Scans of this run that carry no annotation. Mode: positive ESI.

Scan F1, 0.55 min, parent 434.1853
```text
- 434.1906:100%
- 235.0614:7%
- 159.0686:6%
- 290.7768:6%
- 225.1104:5%
- 112.1126:5%
- 272.1407:5%
- 216.0678:5%
- 366.3905:5%
- 240.1765:5%
- 323.1371:4%
- 359.1694:4%
- 392.1702:4%
- 299.0417:4%
- 112.0385:4%
- 154.1259:4%
- 214.1142:4%
- 156.0815:4%
- 333.2062:4%
- 304.0761:4%
- 306.1275:4%
- 371.2014:4%
- 419.1046:4%
- 216.0920:3%
- 173.1500:3%
- 252.1251:3%
- 272.0987:3%
- 292.1624:3%
- 390.1757:3%
- 145.0183:3%
- 170.0932:3%
- 289.0845:3%
- 319.0075:3%
- 195.1654:3%
- 305.0329:3%
- 374.8249:3%
```

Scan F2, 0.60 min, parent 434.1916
```text
- 434.1887:100%
- 416.1806:11%
- 159.0595:11%
- 169.0962:11%
- 375.1728:10%
- 201.0702:10%
- 266.1183:7%
- 175.1010:6%
- 202.1005:6%
- 139.1287:6%
- 136.0992:6%
- 306.1294:6%
- 136.0698:6%
- 220.9300:6%
- 146.0290:5%
- 272.1442:5%
- 323.1613:5%
- 293.1838:5%
- 407.2069:5%
- 325.1578:5%
- 412.4086:4%
- 177.1633:4%
- 257.1890:4%
- 347.1576:4%
- 227.1249:4%
- 260.1383:4%
- 289.9177:4%
- 368.2328:4%
- 373.2130:4%
- 416.1110:4%
- 172.1429:4%
- 174.0059:4%
- 174.0761:4%
- 395.1797:4%
- 354.9277:4%
- 355.0823:4%
```

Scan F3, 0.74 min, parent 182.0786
```text
- 182.0815:100%
- 159.9665:26%
- 113.9638:12%
- 165.0559:6%
- 97.9653:6%
- 130.0818:6%
- 141.9604:6%
- 112.9564:5%
- 123.0808:5%
- 131.9749:5%
- 137.9567:5%
- 140.9475:5%
- 129.9781:4%
- 157.9622:3%
```

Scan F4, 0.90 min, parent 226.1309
```text
- 209.1009:100%
- 163.0938:37%
- 87.0450:22%
- 103.0378:16%
- 191.0869:16%
- 137.0462:9%
- 90.0652:9%
- 181.9485:8%
- 209.0608:8%
- 210.1005:8%
- 121.0495:8%
- 192.0940:6%
- 165.0745:6%
```

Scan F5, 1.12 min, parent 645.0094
```text
- 359.9081:100%
- 317.1812:97%
- 267.1176:77%
- 199.0247:67%
- 564.8414:67%
- 342.8562:64%
- 628.1381:64%
- 383.0712:62%
- 487.9708:62%
- 527.9276:62%
- 556.4949:62%
- 607.4932:56%
- 622.0271:56%
- 349.8928:49%
- 577.8503:46%
- 289.0854:44%
- 520.7043:44%
- 521.9026:41%
```

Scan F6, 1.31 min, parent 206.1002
```text
- 188.0694:100%
- 146.0615:32%
- 144.0821:13%
- 147.0663:8%
- 118.0634:8%
- 109.1006:7%
- 170.0643:6%
- 177.0453:6%
- 159.0903:6%
- 115.0581:5%
- 96.0529:5%
- 164.9421:5%
- 176.9315:5%
- 186.9552:4%
- 132.0614:4%
- 189.0720:4%
```

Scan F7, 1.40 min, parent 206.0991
```text
- 188.0699:100%
- 146.0592:43%
- 159.0907:17%
- 118.0660:8%
- 189.0732:7%
- 144.0794:6%
- 143.0735:4%
- 206.0989:4%
- 142.0674:3%
- 132.0719:3%
- 115.0517:3%
- 170.0572:3%
- 130.0658:3%
- 160.0952:2%
```

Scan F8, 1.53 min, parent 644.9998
```text
- 597.0089:100%
- 583.6382:72%
- 341.2396:65%
- 495.4676:54%
- 511.3840:52%
- 546.8410:52%
- 602.0162:50%
- 282.9817:48%
- 364.8971:35%
```

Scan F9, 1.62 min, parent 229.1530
```text
- 229.1561:100%
- 86.0968:60%
- 116.0693:49%
- 212.0370:11%
- 84.9580:9%
- 222.9632:8%
- 183.0181:7%
- 116.0519:7%
- 118.9449:6%
- 205.9707:5%
```

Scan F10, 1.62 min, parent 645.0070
```text
- 463.9493:100%
- 339.8114:62%
- 303.9085:53%
- 447.2518:53%
- 602.9636:51%
- 506.2271:49%
- 166.0138:43%
- 292.9077:43%
- 538.9891:41%
- 574.8018:41%
- 386.0380:38%
- 586.2012:38%
- 642.6979:36%
- 466.7517:34%
- 450.0112:30%
- 465.2401:30%
```

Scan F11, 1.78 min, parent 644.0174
```text
- 571.3150:100%
- 582.0139:87%
- 338.1480:85%
- 435.1791:77%
- 573.2248:72%
- 608.9938:69%
- 329.0813:67%
- 359.1352:64%
- 255.0282:61%
- 558.1072:59%
- 441.0977:54%
- 587.9421:54%
- 393.1606:51%
- 404.8808:51%
- 434.9145:51%
- 360.8750:49%
- 546.9698:49%
- 557.8444:49%
- 358.1368:46%
- 599.2922:46%
- 623.0340:46%
- 526.0745:44%
- 245.0770:41%
- 474.8009:41%
- 528.6609:41%
```

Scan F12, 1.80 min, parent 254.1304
```text
- 239.1472:100%
- 133.0856:88%
- 89.0599:52%
- 103.0377:37%
- 207.1238:36%
- 121.0882:21%
- 147.0632:14%
- 104.0445:11%
- 131.0675:10%
- 191.0904:8%
- 177.1070:7%
- 239.1169:6%
- 209.1202:5%
- 195.1225:5%
- 235.1137:5%
- 148.9970:4%
- 162.9259:4%
- 213.1083:4%
- 107.0704:3%
- 134.0869:3%
- 104.9913:3%
- 151.0948:3%
- 236.1272:3%
- 87.0485:3%
- 97.9624:3%
- 197.1323:3%
- 205.8693:3%
- 193.0853:2%
```

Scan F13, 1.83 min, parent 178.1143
```text
- 172.9512:100%
- 155.0572:71%
- 84.9611:55%
- 123.0132:52%
- 137.0485:45%
- 100.9966:44%
- 106.0661:41%
- 140.9629:33%
- 158.9613:27%
- 118.9996:26%
- 127.9780:24%
```

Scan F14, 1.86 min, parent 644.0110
```text
- 644.0155:100%
- 384.9638:11%
- 420.9892:9%
- 426.8586:9%
- 376.0998:8%
- 341.0527:8%
- 610.5950:8%
- 286.1144:7%
- 633.5011:7%
- 243.1035:7%
- 373.0421:6%
- 590.8718:6%
- 491.2021:6%
- 308.9775:5%
- 600.1058:5%
- 115.0397:5%
```

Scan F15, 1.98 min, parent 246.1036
```text
- 246.1033:100%
- 128.1036:45%
- 225.9615:42%
- 151.0521:38%
- 176.0504:35%
- 131.0028:33%
```

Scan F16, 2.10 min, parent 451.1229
```text
- 451.1221:100%
- 261.0922:12%
- 335.0275:12%
- 140.0728:12%
- 289.0051:11%
- 406.9653:11%
- 269.0889:10%
- 130.0816:9%
- 408.2118:9%
- 195.0624:9%
- 172.9888:8%
- 111.0470:8%
- 255.2272:8%
- 449.1807:7%
- 347.1786:7%
- 316.9084:6%
- 223.0717:6%
- 405.2217:6%
- 448.2971:6%
- 205.0159:6%
```

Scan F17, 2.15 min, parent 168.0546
```text
- 168.0554:100%
- 139.0518:21%
- 126.0428:15%
- 148.0556:11%
- 131.0052:8%
- 143.9739:6%
- 133.0391:6%
- 144.9627:5%
- 100.9872:4%
- 151.0910:4%
- 125.9859:4%
- 162.0076:4%
- 116.9655:3%
```

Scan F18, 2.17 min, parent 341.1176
```text
- 341.1176:100%
- 297.1505:11%
- 321.1198:8%
- 339.1289:8%
- 177.0541:7%
- 90.9760:7%
- 307.0986:7%
- 237.0104:6%
- 124.0767:6%
- 207.9986:6%
- 127.0554:5%
- 209.0241:5%
- 211.0459:5%
- 298.1336:5%
- 162.1288:5%
- 288.1767:5%
- 247.0386:5%
- 254.1086:5%
- 301.1263:5%
- 165.0518:4%
- 206.0884:4%
- 237.0671:4%
- 199.0345:4%
- 332.2166:4%
- 291.0039:4%
- 204.9679:3%
- 229.0480:3%
```

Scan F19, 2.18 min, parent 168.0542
```text
- 168.0535:100%
- 84.9603:46%
- 126.0440:24%
- 125.9942:11%
- 139.0515:10%
- 148.0586:9%
- 103.9768:7%
- 120.9802:6%
- 135.0474:6%
- 123.0389:6%
- 102.9729:6%
- 118.9404:6%
- 126.9520:6%
- 143.9973:5%
- 89.0582:5%
```

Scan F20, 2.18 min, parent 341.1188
```text
- 341.1184:100%
- 133.0827:11%
- 239.1017:8%
- 300.8863:8%
- 331.2167:8%
- 289.1303:7%
- 228.9415:7%
- 201.1218:7%
- 164.0430:6%
- 165.0457:6%
- 247.1485:6%
- 253.2451:6%
- 180.9855:5%
- 252.8373:5%
- 268.8693:5%
- 307.1814:5%
- 159.0910:4%
- 271.9373:4%
- 301.1200:3%
```

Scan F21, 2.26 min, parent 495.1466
```text
- 495.1487:100%
- 341.2584:9%
- 202.1122:8%
- 218.9910:8%
- 249.3050:8%
- 375.2017:7%
- 147.0567:7%
- 180.9830:6%
- 493.1717:6%
- 232.1059:6%
- 219.0819:5%
- 361.0888:5%
- 155.0159:5%
- 303.1964:5%
- 120.0766:5%
- 300.0837:5%
- 383.9578:5%
- 394.1827:5%
- 460.1906:5%
- 199.1037:5%
- 359.2378:5%
- 158.0655:4%
- 472.9900:4%
- 153.1246:4%
- 375.1411:4%
- 493.2350:4%
- 327.1382:4%
- 452.8714:4%
- 169.1300:3%
- 475.7450:3%
- 161.0955:3%
- 261.1011:3%
- 373.0304:3%
- 457.2372:3%
- 423.2326:3%
```

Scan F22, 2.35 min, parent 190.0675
```text
- 190.0675:100%
- 161.0662:34%
- 148.0589:14%
- 139.0584:7%
- 152.0371:7%
- 132.9599:6%
- 168.0514:5%
- 145.0168:5%
- 124.9890:4%
- 133.0117:4%
- 163.0226:4%
- 161.8695:3%
```

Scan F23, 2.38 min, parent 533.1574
```text
- 437.2352:100%
- 438.2426:25%
- 533.1562:11%
- 517.0744:10%
- 453.1997:9%
- 531.2253:8%
- 317.0190:8%
- 467.0531:8%
- 152.0822:7%
- 437.1528:7%
- 419.1364:7%
- 125.0213:7%
- 262.9204:7%
- 416.2591:7%
- 213.1284:6%
- 531.2633:6%
- 198.1166:6%
- 207.0620:6%
- 513.6035:6%
- 438.0598:5%
- 327.0971:5%
- 428.8493:5%
- 454.1994:5%
- 286.9436:5%
- 486.6662:5%
- 226.0179:4%
- 382.9136:4%
- 467.2432:4%
- 468.2442:4%
- 496.2251:4%
- 173.1313:4%
- 255.1180:4%
- 318.0949:4%
- 515.2241:4%
- 200.1355:4%
- 233.0701:4%
```

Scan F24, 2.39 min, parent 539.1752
```text
- 539.1790:100%
- 419.2182:14%
- 429.1328:12%
- 439.2429:8%
- 443.2165:7%
- 355.1934:7%
- 413.0611:7%
- 462.9562:7%
- 321.1252:6%
- 321.9296:6%
- 398.9322:6%
- 87.0462:6%
- 309.1017:6%
- 537.1603:6%
- 474.8928:6%
- 297.1082:5%
- 347.1759:5%
- 537.2977:5%
- 402.4205:5%
- 439.0471:5%
- 418.1468:5%
- 477.7978:5%
- 89.0593:4%
- 537.2601:4%
- 180.9796:4%
- 283.1118:4%
- 515.0561:4%
- 326.8684:4%
- 420.2289:4%
- 437.2263:4%
- 151.0353:4%
- 191.0703:4%
- 233.0983:4%
- 246.9921:4%
- 285.1691:4%
- 504.9785:4%
```

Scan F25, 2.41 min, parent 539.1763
```text
- 539.1764:100%
- 437.2366:12%
- 419.2368:6%
- 406.4671:5%
- 316.9347:5%
- 419.2190:5%
- 439.2405:5%
- 142.9382:5%
- 322.1245:5%
- 83.0225:5%
- 521.8077:5%
- 151.9744:4%
- 189.0275:4%
- 239.0651:4%
- 229.0898:4%
- 271.1151:4%
- 477.1283:4%
- 184.1044:4%
- 251.0767:4%
- 221.0762:3%
- 326.1324:3%
- 345.1765:3%
- 209.0770:3%
- 457.1864:3%
- 474.0258:3%
- 537.2111:3%
- 449.1102:3%
- 495.1206:3%
- 331.1746:3%
- 439.7843:3%
- 523.2387:3%
- 336.8698:3%
- 377.1399:3%
- 421.1682:3%
- 428.1517:3%
- 537.1316:2%
```

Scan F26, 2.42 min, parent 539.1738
```text
- 539.1744:100%
- 419.2296:8%
- 523.2665:6%
- 158.0574:5%
- 342.8640:5%
- 493.1315:5%
- 439.2290:5%
- 500.3777:4%
- 121.1015:4%
- 537.1393:4%
- 343.1095:4%
- 377.1367:4%
- 426.2721:4%
- 419.0350:4%
- 440.2502:4%
- 536.3127:4%
- 195.0599:3%
- 341.1354:3%
- 406.9646:3%
- 514.2239:3%
- 181.1564:3%
- 378.1510:3%
- 446.8257:3%
- 530.9899:3%
- 140.0680:3%
- 151.0389:3%
- 239.0216:3%
- 333.1548:3%
- 477.2140:3%
- 536.2687:3%
- 155.0421:3%
- 168.9775:3%
- 240.0897:3%
- 252.0769:3%
- 473.3225:3%
- 498.5066:3%
```

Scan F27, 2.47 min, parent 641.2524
```text
- 371.2267:100%
- 372.2305:20%
- 89.0592:18%
- 133.0856:15%
- 177.1121:13%
- 156.0110:13%
- 271.0333:9%
- 373.2327:3%
- 90.0634:2%
- 272.0308:2%
- 221.1373:2%
```

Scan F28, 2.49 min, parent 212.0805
```text
- 212.0807:100%
- 139.0517:15%
- 183.0779:12%
- 148.0603:10%
- 161.0647:9%
- 197.1165:6%
- 84.9602:6%
- 126.0406:6%
- 134.1038:6%
- 155.0462:5%
- 194.1080:5%
- 81.0437:5%
- 138.0926:5%
- 89.0579:4%
- 147.0390:4%
- 206.9750:4%
- 187.0274:4%
- 177.0617:4%
- 181.0367:4%
- 177.0380:3%
- 160.9859:3%
- 135.0494:3%
- 202.0897:3%
```

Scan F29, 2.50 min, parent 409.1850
```text
- 407.1889:100%
- 349.1824:13%
- 409.1870:11%
```

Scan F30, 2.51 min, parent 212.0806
```text
- 212.0827:100%
- 161.0649:23%
- 152.0616:10%
- 195.1221:10%
- 137.0109:7%
- 107.0581:6%
- 140.0505:6%
- 183.0413:6%
- 174.0700:5%
- 133.0988:5%
- 183.0678:5%
- 143.9994:4%
- 203.0588:4%
- 139.0510:4%
- 153.0916:4%
- 155.1062:3%
```

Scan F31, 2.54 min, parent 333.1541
```text
- 333.1516:100%
- 86.0965:15%
- 331.2400:14%
- 259.0826:11%
- 251.1668:11%
- 280.0728:11%
- 252.0404:11%
- 302.8640:9%
- 230.0641:9%
- 236.0329:9%
- 305.0779:9%
- 319.2520:8%
- 231.1364:8%
- 171.1223:7%
- 214.1205:7%
- 257.1319:7%
- 324.1547:7%
- 186.1229:7%
- 87.0437:6%
- 132.0460:6%
- 158.9261:6%
- 216.1084:6%
- 221.0288:6%
- 314.1751:6%
- 217.1080:6%
- 293.0384:6%
- 266.9300:6%
- 331.1656:5%
- 256.9818:5%
```

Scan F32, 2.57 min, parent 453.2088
```text
- 453.2108:100%
- 451.2155:10%
- 359.1387:2%
- 229.0900:2%
- 316.3662:2%
- 241.1830:2%
- 156.0616:2%
- 367.2177:2%
- 379.1123:2%
- 242.9829:2%
- 349.1552:2%
- 339.1654:2%
- 407.2047:2%
- 183.0215:1%
- 211.0475:1%
- 363.1530:1%
- 314.0083:1%
- 355.0657:1%
- 262.0788:1%
- 286.0067:1%
- 304.0272:1%
- 424.1292:1%
- 147.0750:1%
- 433.1722:1%
- 442.5412:1%
- 320.7917:1%
- 250.9273:1%
- 275.1041:1%
- 354.8834:1%
- 439.1197:1%
- 371.0796:1%
- 249.0487:1%
- 434.0582:1%
- 146.0378:1%
- 356.0908:1%
- 261.8419:1%
```

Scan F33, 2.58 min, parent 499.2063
```text
- 453.1991:100%
- 277.0934:25%
- 454.1980:21%
- 207.0517:21%
- 233.0674:16%
- 251.0804:14%
- 497.2570:13%
- 321.1185:12%
- 190.0461:10%
- 259.0882:9%
- 409.1719:9%
- 455.2073:8%
- 226.0753:6%
- 364.3865:6%
- 278.1073:5%
- 221.0027:5%
- 480.2143:5%
- 479.2401:5%
- 410.1871:5%
- 251.0578:4%
- 409.1115:4%
- 87.0442:4%
- 299.2083:4%
- 435.2222:4%
- 252.0874:4%
- 288.9354:4%
- 487.2489:4%
- 163.0271:4%
- 213.1450:4%
- 453.1034:4%
- 111.0466:4%
- 363.1103:4%
- 153.0554:4%
- 271.0742:4%
- 295.1030:4%
- 303.1121:4%
```

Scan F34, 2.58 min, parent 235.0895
```text
- 235.0896:100%
- 147.0357:34%
- 178.9982:13%
- 225.0589:13%
- 148.0417:12%
- 161.0469:12%
- 220.0278:11%
- 112.0187:11%
- 183.0605:11%
- 131.0022:10%
- 205.0121:10%
- 219.0317:10%
- 95.0844:9%
- 136.9725:8%
- 196.8998:8%
- 192.8894:7%
- 188.9642:6%
- 116.9618:5%
```

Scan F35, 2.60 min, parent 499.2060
```text
- 453.2017:100%
- 251.0815:35%
- 454.2052:22%
- 233.0712:17%
- 303.1099:12%
- 189.0439:12%
- 321.0916:9%
- 409.1736:8%
- 277.0976:7%
- 497.2515:7%
- 437.2348:7%
- 366.1552:7%
- 479.2584:7%
- 338.9214:6%
- 197.8082:6%
- 195.0581:6%
- 277.3051:6%
- 373.0125:5%
- 285.2057:5%
- 453.1340:5%
- 295.1097:5%
- 299.0464:5%
- 321.1326:5%
- 401.4336:5%
- 271.1338:5%
- 453.2577:5%
- 86.0970:4%
- 455.2083:4%
- 84.9070:4%
- 279.1058:4%
- 437.1527:4%
- 296.1385:4%
- 438.1671:4%
- 496.2513:4%
- 243.1655:4%
- 311.0806:4%
```

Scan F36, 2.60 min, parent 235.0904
```text
- 205.0893:100%
- 183.0793:63%
- 159.0486:51%
- 89.0591:45%
- 182.0592:37%
- 147.0364:33%
- 198.9355:23%
- 117.9984:23%
- 168.0559:23%
- 219.1355:21%
- 161.0518:19%
- 197.9296:19%
- 125.0227:19%
- 152.0603:19%
- 233.0214:18%
- 235.0909:18%
- 97.0663:17%
- 117.0903:17%
- 206.0408:17%
- 207.0164:16%
- 151.0298:15%
- 181.0393:15%
- 175.0255:15%
- 178.9966:13%
- 163.0254:13%
- 233.0711:13%
```

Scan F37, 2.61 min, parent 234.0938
```text
- 234.0930:100%
- 205.0888:69%
- 183.0791:44%
- 161.0648:22%
- 181.0649:17%
- 168.0608:14%
- 206.0923:12%
- 119.0005:12%
- 89.0609:12%
- 152.0644:11%
- 155.0518:11%
- 184.0797:11%
- 86.0948:10%
- 192.0930:10%
- 197.0863:10%
- 100.9689:9%
- 212.9344:9%
- 196.0824:9%
- 180.0085:8%
- 222.0167:7%
- 148.0406:6%
- 207.0508:6%
- 195.0475:6%
- 205.0169:6%
- 215.0730:6%
```

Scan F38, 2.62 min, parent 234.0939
```text
- 234.0954:100%
- 205.0914:38%
- 161.0638:19%
- 183.0722:15%
- 207.0495:13%
- 196.0848:12%
- 174.0772:11%
- 139.0476:11%
- 183.0466:9%
- 159.0474:8%
- 146.0372:7%
- 177.0431:7%
- 182.0726:7%
- 192.0337:7%
- 213.0767:7%
- 163.0300:7%
- 147.1202:6%
- 178.9977:6%
- 212.0776:6%
- 97.0642:5%
- 204.9974:5%
- 221.0602:5%
- 151.0037:4%
```

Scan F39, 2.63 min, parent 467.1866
```text
- 465.1967:100%
- 467.1851:49%
- 407.1885:26%
- 277.0955:8%
- 408.2021:8%
- 251.0810:7%
- 349.0746:7%
- 261.0790:6%
- 219.0462:6%
- 298.0575:6%
- 120.0865:5%
- 335.0452:5%
- 409.1693:5%
- 245.0604:5%
- 416.0732:5%
- 352.1790:5%
- 447.1826:5%
- 241.9125:5%
- 361.0666:5%
- 437.2318:5%
- 143.0021:4%
- 183.0105:4%
- 295.1057:4%
- 377.9750:4%
- 432.0800:4%
- 335.1434:4%
- 131.0010:4%
- 207.0469:4%
- 265.1437:4%
- 319.1068:4%
- 306.9762:4%
- 339.2302:4%
- 351.3133:4%
- 358.2162:4%
- 361.9735:4%
- 383.0404:4%
```

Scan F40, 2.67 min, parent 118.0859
```text
- 118.0861:100%
- 115.0567:8%
```

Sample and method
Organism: Homo sapiens
Acquired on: maXis
Study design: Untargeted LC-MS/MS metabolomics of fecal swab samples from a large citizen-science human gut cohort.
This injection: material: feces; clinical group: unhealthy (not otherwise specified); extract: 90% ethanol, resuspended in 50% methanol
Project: AmericanGut3K dataset
Keywords: Fecal
MassIVE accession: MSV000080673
